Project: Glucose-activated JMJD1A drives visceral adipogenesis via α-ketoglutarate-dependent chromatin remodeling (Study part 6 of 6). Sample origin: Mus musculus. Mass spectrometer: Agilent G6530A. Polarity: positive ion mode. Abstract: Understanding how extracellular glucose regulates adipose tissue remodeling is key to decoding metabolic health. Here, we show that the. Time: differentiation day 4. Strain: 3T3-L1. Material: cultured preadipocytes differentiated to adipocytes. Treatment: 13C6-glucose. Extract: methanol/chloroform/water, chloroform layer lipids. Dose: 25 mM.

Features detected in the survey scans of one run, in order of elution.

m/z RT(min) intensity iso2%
225.129 0.18 5.0e2 -
102.127 0.21 4.9e2 -
172.150 0.26 5.8e2 -
225.133 0.29 6.4e2 -
122.097 0.29 2.8e2 -
279.161 0.30 1.0e3 -
187.132 0.30 3.1e2 -
117.096 0.31 3.2e2 -
163.134 0.32 4.1e2 -
151.098 0.33 7.8e2 -
134.080 0.33 3.3e2 -
400.284 0.36 6.1e2 -
364.356 0.37 9.6e2 -
809.008 0.38 9.8e2 -
729.044 0.38 3.7e2 -
199.172 0.38 2.8e2 -
126.053 0.39 9.3e2 -
324.057 0.39 8.6e2 -
143.074 0.39 7.8e2 -
274.092 0.39 6.6e2 -
225.129 0.39 4.9e2 -
127.040 0.39 3.6e2 -
384.113 0.40 1.1e3 -
410.028 0.40 4.5e2 -
448.286 0.40 3.0e2 -
332.564 0.41 8.8e2 -
312.102 0.41 8.3e2 -
235.090 0.41 7.0e2 -
173.022 0.41 3.0e2 -
245.114 0.42 1.1e3 -
669.131 0.42 7.4e2 -
306.131 0.42 7.0e2 -
123.054 0.42 6.3e2 -
508.003 0.42 5.9e2 -
291.130 0.42 5.7e2 -
240.102 0.42 3.4e2 -
428.036 0.42 2.9e2 -
231.098 0.43 1.0e3 -
176.033 0.43 7.3e2 -
178.071 0.43 7.1e2 -
119.045 0.43 6.7e2 -
299.124 0.43 5.5e2 -
198.093 0.44 7.7e2 -
271.073 0.44 7.6e2 -
153.080 0.44 5.6e2 -
315.122 0.44 4.3e2 -
115.050 0.44 3.4e2 -
275.138 0.46 1.0e3 -
217.154 0.46 9.5e2 -
228.099 0.46 7.9e2 -
243.108 0.46 5.7e2 -
288.126 0.46 3.8e2 -
175.106 0.46 3.6e2 -
250.108 0.47 1.2e3 -
330.076 0.47 8.0e2 -
262.164 0.47 7.9e2 -
373.154 0.47 6.2e2 -
148.003 0.47 5.8e2 -
216.059 0.47 4.4e2 -
108.012 0.47 4.0e2 -
213.122 0.47 3.6e2 -
241.151 0.48 1.1e3 -
250.111 0.48 1.0e3 -
232.155 0.48 8.3e2 -
189.094 0.48 7.8e2 -
160.134 0.48 6.6e2 -
163.977 0.48 5.6e2 -
172.067 0.48 4.2e2 -
314.181 0.48 3.1e2 -
202.062 0.49 7.7e2 -
370.102 0.49 5.2e2 -
433.087 0.49 4.6e2 -
282.051 0.49 4.4e2 -
207.013 0.50 1.1e3 -
198.097 0.50 3.6e2 -
201.934 0.50 3.4e2 -
134.118 0.51 5.6e2 -
227.051 0.51 5.2e2 -
262.083 0.51 5.1e2 -
258.998 0.53 1.2e3 -
124.923 0.53 2.9e2 -
123.054 0.54 3.1e2 -
284.136 0.57 7.7e2 -
189.053 0.57 5.9e2 -
258.107 0.57 3.8e2 -
232.154 0.58 1.1e3 -
235.166 0.58 3.7e2 -
448.065 0.59 9.7e2 -
168.065 0.59 9.1e2 -
234.159 0.59 7.8e2 -
152.022 0.59 5.6e2 -
102.129 0.59 5.2e2 -
213.074 0.59 4.2e2 -
507.999 0.59 3.0e2 -
101.060 0.60 6.3e2 -
103.052 0.60 4.4e2 -
429.239 0.60 4.1e2 -
400.287 0.60 3.0e2 -
130.088 0.61 1.2e3 -
243.052 0.61 1.0e3 -
185.032 0.61 8.6e2 -
162.148 0.61 4.7e2 -
194.032 0.61 4.7e2 -
239.149 0.61 4.2e2 -
215.074 0.62 9.9e2 -
293.022 0.62 9.0e2 -
189.157 0.62 4.7e2 -
234.018 0.63 4.9e2 -
203.149 0.63 3.4e2 -
136.062 0.64 8.4e2 -
258.074 0.64 6.2e2 -
386.272 0.64 3.3e2 -
109.101 0.64 3.1e2 -
156.138 0.65 9.4e2 -
433.088 0.67 5.6e2 -
170.091 0.68 6.5e2 -
161.129 0.69 8.4e2 -
225.132 0.69 6.1e2 -
144.102 0.69 4.3e2 -
296.243 0.69 4.2e2 -
110.071 0.70 9.6e2 -
126.021 0.70 3.8e2 -
134.046 0.70 3.1e2 -
114.093 0.71 4.6e2 -
225.194 0.72 5.5e2 -
924.013 0.72 4.0e2 -
400.148 0.72 3.5e2 -
149.080 0.72 3.4e2 -
225.129 0.73 6.2e2 -
119.090 0.73 6.0e2 -
790.241 0.73 2.9e2 -
138.072 0.74 4.1e2 -
365.359 0.74 3.0e2 -
207.074 0.75 3.8e2 -
312.325 0.76 3.3e2 -
366.372 0.78 3.2e2 -
269.214 0.78 2.8e2 -
132.102 0.79 5.6e2 -
117.092 0.79 3.8e2 -
279.159 0.80 7.0e2 -
213.113 0.80 3.9e2 -
251.066 0.81 3.5e2 -
160.041 0.81 3.3e2 -
924.004 0.81 3.2e2 -
111.083 0.81 3.0e2 -
373.060 0.82 7.6e2 -
230.137 0.82 4.2e2 -
114.090 0.84 5.0e2 -
107.070 0.84 3.5e2 -
400.143 0.84 3.2e2 -
225.194 0.85 5.4e2 -
117.056 0.85 2.9e2 -
602.174 0.86 6.3e2 -
166.082 0.88 6.1e2 -
130.086 0.88 4.9e2 -
149.083 0.88 4.2e2 -
389.134 0.88 3.2e2 -
134.078 0.89 4.1e2 -
207.071 0.89 4.0e2 -
325.015 0.89 2.9e2 -
269.215 0.90 3.1e2 -
246.040 0.91 3.7e2 -
739.049 0.91 2.8e2 -
193.145 0.92 4.1e2 -
207.160 0.92 4.0e2 -
269.211 0.92 3.6e2 -
258.114 0.92 2.8e2 -
202.059 0.93 1.1e3 -
600.173 0.93 1.1e3 -
102.056 0.94 3.5e2 -
791.234 0.95 4.3e2 -
196.064 0.95 2.8e2 -
194.071 0.96 9.5e2 -
146.119 0.96 5.0e2 -
237.181 0.97 3.4e2 -
200.110 0.97 3.2e2 -
209.084 0.99 3.8e2 -
133.080 0.99 3.4e2 -
427.073 1.00 9.9e2 -
585.197 1.01 8.6e2 -
421.086 1.01 5.0e2 -
372.152 1.01 4.1e2 -
214.131 1.01 3.1e2 -
603.177 1.01 3.0e2 -
107.071 1.01 2.8e2 -
293.100 1.02 6.7e2 -
791.231 1.02 4.0e2 -
584.196 1.02 3.9e2 -
237.173 1.02 3.0e2 -
396.133 1.03 8.8e2 -
210.047 1.03 3.7e2 -
584.202 1.04 4.1e2 -
120.069 1.04 4.0e2 -
200.113 1.05 3.4e2 -
202.061 1.06 8.6e2 -
222.112 1.06 3.5e2 -
431.073 1.06 2.9e2 -
280.974 1.07 3.3e2 -
141.113 1.07 3.2e2 -
122.091 1.07 3.2e2 -
